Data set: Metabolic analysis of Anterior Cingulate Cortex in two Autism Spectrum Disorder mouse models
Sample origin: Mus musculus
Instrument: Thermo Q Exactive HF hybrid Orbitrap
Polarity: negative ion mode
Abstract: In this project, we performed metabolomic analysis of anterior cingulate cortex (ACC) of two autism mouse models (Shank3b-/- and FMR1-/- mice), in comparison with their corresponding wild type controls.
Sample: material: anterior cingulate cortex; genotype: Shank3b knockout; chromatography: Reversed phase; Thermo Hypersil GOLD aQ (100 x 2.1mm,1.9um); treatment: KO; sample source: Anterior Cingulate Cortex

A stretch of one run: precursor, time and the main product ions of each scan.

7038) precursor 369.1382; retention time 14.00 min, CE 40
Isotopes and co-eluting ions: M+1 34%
m/z  Relative
115.9212  1000
116.9289  956
369.1394  767
99.9261  439
350.8531  159
195.2238  149
311.1669  147

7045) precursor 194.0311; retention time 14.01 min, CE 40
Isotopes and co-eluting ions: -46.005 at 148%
m/z  Relative
131.0147  1000
60.8909  834
126.1357  719
110.9573  697

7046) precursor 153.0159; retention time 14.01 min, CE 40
m/z  Relative
133.0097  1000
153.0162  182
115.0432  52
71.9567  51

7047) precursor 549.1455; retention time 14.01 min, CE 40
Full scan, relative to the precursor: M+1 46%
m/z  Relative
142.9260  1000
549.1420  804
145.1015  402
289.8099  330

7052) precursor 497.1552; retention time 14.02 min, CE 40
m/z  Relative
116.9291  1000
437.1333  738
180.8909  687
115.9211  675
302.2881  285
455.1408  139
497.1519  138
149.1229  96
154.9470  92
255.1385  84
239.9075  83
248.8735  80
166.0057  74
56.9869  68

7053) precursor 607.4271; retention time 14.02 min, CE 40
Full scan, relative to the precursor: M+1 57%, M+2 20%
m/z  Relative
59.0140  1000
547.4033  496
302.2758  115
303.1815  112
302.3066  105

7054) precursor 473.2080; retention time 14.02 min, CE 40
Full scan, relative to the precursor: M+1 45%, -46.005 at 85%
m/z  Relative
168.9635  1000
177.2235  883
459.1325  783
413.1863  773
245.0519  762
102.9764  687

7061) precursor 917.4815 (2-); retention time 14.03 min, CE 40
m/z  Relative
917.4836  1000
290.0886  279
1544.8706  139
302.2961  94
1545.8693  74
142.0516  72
712.9294  44
404.3239  42
126.0567  40
152.1520  35

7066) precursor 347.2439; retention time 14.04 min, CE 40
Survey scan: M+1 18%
m/z  Relative
302.3052  1000
302.2664  669
59.0139  418
329.2457  384
171.8020  363
84.0176  336
167.1096  329
187.1390  311

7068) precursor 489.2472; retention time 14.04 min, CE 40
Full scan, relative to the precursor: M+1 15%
m/z  Relative
489.2509  1000
302.2935  925
131.0145  726
357.2320  480
126.9665  408

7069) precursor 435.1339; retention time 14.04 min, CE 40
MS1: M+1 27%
m/z  Relative
435.1333  1000
237.8708  411
233.9149  277
345.6620  248
398.6764  224

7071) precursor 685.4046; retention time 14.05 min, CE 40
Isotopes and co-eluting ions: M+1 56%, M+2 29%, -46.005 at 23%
m/z  Relative
381.1613  1000
363.1486  375
625.3846  336
302.3034  247

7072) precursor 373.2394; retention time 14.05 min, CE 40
m/z  Relative
373.2383  1000
301.2204  507
80.9656  423
357.0119  345
108.0602  254
54.0573  218

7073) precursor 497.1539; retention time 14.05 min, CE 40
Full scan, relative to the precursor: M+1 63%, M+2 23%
m/z  Relative
116.9290  1000
180.8909  688
115.9211  536
437.1334  240
497.1504  83
417.1962  76
243.8655  51
239.9072  51
99.9266  51
241.8877  43
302.2832  38
410.1096  36
455.1387  31

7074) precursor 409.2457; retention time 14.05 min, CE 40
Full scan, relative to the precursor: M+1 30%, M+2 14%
m/z  Relative
59.0141  1000
182.9972  629
302.2873  334
349.2217  252
267.0661  207
129.9155  174
152.1435  171

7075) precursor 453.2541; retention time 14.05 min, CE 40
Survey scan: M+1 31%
m/z  Relative
59.0142  1000
302.2789  204
302.3102  202
393.2307  176
352.0962  170

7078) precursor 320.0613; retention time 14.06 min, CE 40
m/z  Relative
303.1817  1000
76.9705  672
80.9654  245
150.9888  180
305.1621  178
302.2979  153
134.9944  142
129.9015  137
76.9591  107

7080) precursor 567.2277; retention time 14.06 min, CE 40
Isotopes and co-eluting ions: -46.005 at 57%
m/z  Relative
114.1752  1000
74.8444  766
264.7021  731
100.4852  729
255.3889  727
225.5280  659
127.9869  651

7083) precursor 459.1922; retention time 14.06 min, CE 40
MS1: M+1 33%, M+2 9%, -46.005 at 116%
m/z  Relative
154.9478  1000
399.1705  326
214.9147  228
302.2849  179
146.8926  122
129.9059  118
381.1585  115
285.2152  113
61.0520  104

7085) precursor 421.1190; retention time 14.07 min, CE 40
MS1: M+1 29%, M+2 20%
m/z  Relative
421.1181  1000
80.9655  316
251.9230  299
237.8710  198
233.9118  167
234.9189  128
406.0929  114
236.8627  107
261.9437  97
99.9262  89
177.9031  75
403.1089  72
302.3060  62
246.9196  56

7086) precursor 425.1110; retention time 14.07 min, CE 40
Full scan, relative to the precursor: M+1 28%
m/z  Relative
425.1108  1000
99.9263  697
361.1498  259
183.0126  140
218.9753  86
115.9210  84
232.9923  80
302.2919  75
325.1818  56
234.8360  42
276.8202  41

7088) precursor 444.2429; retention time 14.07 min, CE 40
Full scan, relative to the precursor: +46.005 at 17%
m/z  Relative
444.2467  1000
98.9560  126
328.3732  76
116.9286  71
283.1953  70
137.1749  62
92.1305  61

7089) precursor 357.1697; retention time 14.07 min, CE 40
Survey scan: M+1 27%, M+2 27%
m/z  Relative
302.2858  1000
186.4107  447
101.1384  410
72.5151  405

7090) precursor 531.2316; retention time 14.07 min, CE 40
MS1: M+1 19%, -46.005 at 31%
m/z  Relative
101.1376  1000
250.7302  857
236.9545  822

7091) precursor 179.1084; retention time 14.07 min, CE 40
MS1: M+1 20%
m/z  Relative
179.1081  1000
162.6048  68
153.3705  66
117.9208  62
62.5823  61

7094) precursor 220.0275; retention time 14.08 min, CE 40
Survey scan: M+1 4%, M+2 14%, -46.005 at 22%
m/z  Relative
220.0275  1000
89.0027  96
88.0061  57
143.9253  54
117.9291  37
202.8511  33
176.0201  21
185.0408  19
217.9043  19
73.0448  17

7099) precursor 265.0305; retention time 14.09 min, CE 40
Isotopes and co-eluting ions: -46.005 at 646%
m/z  Relative
133.0096  1000
265.0316  273
131.0147  214
221.0248  204
96.9602  134
208.9873  85
135.8938  79
109.8481  68
178.8023  63
121.1619  56

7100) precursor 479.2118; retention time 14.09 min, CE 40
m/z  Relative
479.2101  1000
302.3016  478
397.2273  300
116.9287  268
234.9870  250
96.9601  163
233.0536  162
109.9427  148

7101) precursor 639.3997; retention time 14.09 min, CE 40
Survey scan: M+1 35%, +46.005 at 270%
m/z  Relative
395.1765  1000
363.1479  309
639.3951  205
169.1326  154
299.6823  153
461.9749  152
215.0076  148
160.1596  138

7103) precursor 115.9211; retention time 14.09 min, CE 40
m/z  Relative
115.9211  1000
99.9261  396
100.9264  13

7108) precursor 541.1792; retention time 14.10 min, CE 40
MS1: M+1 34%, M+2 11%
m/z  Relative
116.9290  1000
180.8909  749
115.9211  519
302.3023  71
99.9264  64
178.9438  54
302.2689  54
80.9698  50
95.8956  45
90.8674  42

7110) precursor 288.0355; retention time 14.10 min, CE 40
m/z  Relative
288.0355  1000
142.9249  140
253.1063  130
80.9651  121

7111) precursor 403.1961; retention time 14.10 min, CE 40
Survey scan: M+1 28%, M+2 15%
m/z  Relative
321.1921  1000
76.9705  366
303.1835  334
403.2017  151
200.0186  127
132.9785  112
113.1112  112

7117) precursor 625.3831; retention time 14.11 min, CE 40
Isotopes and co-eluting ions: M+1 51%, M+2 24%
m/z  Relative
381.1604  1000
363.1504  325
625.3843  215
365.1282  90
210.9568  80
78.9592  74
302.2903  69
207.9994  38

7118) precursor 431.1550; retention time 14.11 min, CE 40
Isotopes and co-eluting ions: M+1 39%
m/z  Relative
116.9288  1000
142.9255  935
160.9359  833
431.1542  579
302.2948  487
343.1413  266
387.1492  251
59.0138  250
152.9959  190
99.9258  151
56.9567  142

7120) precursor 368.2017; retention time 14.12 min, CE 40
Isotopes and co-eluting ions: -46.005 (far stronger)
m/z  Relative
105.7552  1000
57.1457  847
73.4482  815
66.2812  793
51.2276  789

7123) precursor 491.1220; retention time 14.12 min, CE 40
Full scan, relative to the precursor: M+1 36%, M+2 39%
m/z  Relative
491.1220  1000
117.9413  291
272.9288  275
314.7326  260
69.0634  239
404.4721  231
288.9164  231
279.0984  229
106.0494  221

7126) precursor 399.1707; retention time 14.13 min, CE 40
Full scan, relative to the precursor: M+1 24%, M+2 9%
m/z  Relative
154.9479  1000
399.1704  105
172.9582  68
381.1606  36

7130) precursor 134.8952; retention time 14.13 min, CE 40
m/z  Relative
134.8951  1000
99.9262  69
120.9771  9
117.9190  5

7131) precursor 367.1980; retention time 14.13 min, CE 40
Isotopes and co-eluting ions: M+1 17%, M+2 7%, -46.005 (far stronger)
m/z  Relative
349.2748  1000
261.2914  830
128.1609  739

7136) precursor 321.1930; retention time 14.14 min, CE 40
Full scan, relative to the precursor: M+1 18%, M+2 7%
m/z  Relative
321.1929  1000
76.9703  462
303.1824  423
150.9893  91
94.9810  82
305.1617  68
287.1515  66
134.9944  37
74.9911  36
152.9686  35
136.9737  27
304.1848  20
149.0099  18
93.0016  15

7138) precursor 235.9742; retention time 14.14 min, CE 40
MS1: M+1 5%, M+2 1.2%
m/z  Relative
59.0140  1000
191.9844  76
235.9745  49

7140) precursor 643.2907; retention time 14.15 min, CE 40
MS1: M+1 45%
m/z  Relative
643.2836  1000
152.9964  809
78.9594  519
302.3039  421
302.2694  318
60.9495  264
507.2939  262
632.6889  226

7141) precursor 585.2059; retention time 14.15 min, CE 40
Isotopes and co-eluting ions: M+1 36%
m/z  Relative
116.9288  1000
302.2828  891
180.8908  697
115.9209  507
156.0450  269
172.9532  244
87.0589  232
278.9182  222

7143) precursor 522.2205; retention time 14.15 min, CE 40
m/z  Relative
302.2932  1000
504.2112  588
116.9291  405
391.7742  272
149.1360  230
179.0283  224

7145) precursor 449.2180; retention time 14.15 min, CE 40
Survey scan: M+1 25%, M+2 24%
m/z  Relative
449.2197  1000
59.6982  431
55.4019  421
74.2377  416
94.4611  386

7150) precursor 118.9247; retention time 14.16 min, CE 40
m/z  Relative
118.9247  1000
101.9246  31
99.9259  23
66.0415  5

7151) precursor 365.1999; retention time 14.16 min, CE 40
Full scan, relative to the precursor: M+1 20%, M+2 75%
m/z  Relative
120.9776  1000
302.2991  262
365.2000  228
138.9881  203
313.9907  99
250.0394  98

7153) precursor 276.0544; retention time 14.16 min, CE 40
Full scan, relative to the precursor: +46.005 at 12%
m/z  Relative
130.0177  1000
131.0140  963
276.0553  482
145.0301  453
232.0464  360
144.0330  325
261.8637  159
228.2542  134

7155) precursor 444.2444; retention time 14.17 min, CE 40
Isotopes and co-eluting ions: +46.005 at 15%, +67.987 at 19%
m/z  Relative
444.2444  1000
302.2994  208
275.2476  96
52.9834  81

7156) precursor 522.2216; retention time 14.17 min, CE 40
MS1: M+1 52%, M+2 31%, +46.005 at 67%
m/z  Relative
504.2116  1000
116.9287  592
140.6905  393
169.7070  372
80.9697  345
82.3587  339
75.8281  331
102.2401  320

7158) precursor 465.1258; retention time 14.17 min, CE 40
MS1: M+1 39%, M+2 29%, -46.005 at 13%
m/z  Relative
116.9289  1000
465.1257  850
421.1161  573
302.2767  227
251.9229  212
302.3160  180
142.9252  155
99.9264  126
246.9186  124
237.8679  116
447.1152  102
261.9417  101
71.0589  97
359.3310  92

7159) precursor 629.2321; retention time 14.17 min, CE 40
m/z  Relative
180.8912  1000
116.9294  693
507.2687  563
536.8320  500
149.1301  458

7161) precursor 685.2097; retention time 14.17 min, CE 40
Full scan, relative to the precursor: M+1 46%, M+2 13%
m/z  Relative
78.9593  1000
625.1888  740
381.1602  292
625.3815  155
152.9960  119
314.9560  114
363.1486  97
155.9032  68
302.2936  57
327.1821  53
538.1562  53
245.9363  51
150.9809  50
169.9185  48

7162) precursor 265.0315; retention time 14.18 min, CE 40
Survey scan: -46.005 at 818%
m/z  Relative
133.0098  1000
221.0255  283
265.0319  261
131.0142  226
96.9605  122
142.1674  67
77.0612  63
110.9223  57

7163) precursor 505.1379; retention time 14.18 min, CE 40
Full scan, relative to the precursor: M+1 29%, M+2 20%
m/z  Relative
505.1372  1000
302.3002  875
83.8201  278

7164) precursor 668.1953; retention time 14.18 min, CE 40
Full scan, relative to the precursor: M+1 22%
m/z  Relative
302.3055  1000
78.9592  784
152.9960  617
302.2738  582
60.9056  459
74.1019  410

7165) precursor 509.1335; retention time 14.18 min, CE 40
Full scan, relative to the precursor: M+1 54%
m/z  Relative
116.9289  1000
302.2887  357
213.1499  139
224.3759  119
157.7686  116

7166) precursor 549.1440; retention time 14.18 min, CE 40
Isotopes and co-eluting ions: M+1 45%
m/z  Relative
142.9259  1000
549.1430  569
302.3024  544
304.1844  449
303.1825  408
169.8960  244
294.0011  241
71.0491  227
73.0760  224
54.0109  208

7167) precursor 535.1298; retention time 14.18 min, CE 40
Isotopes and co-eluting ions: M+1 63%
m/z  Relative
142.9255  1000
535.1280  577
242.8553  282
384.3655  272
334.9281  250
90.9617  235
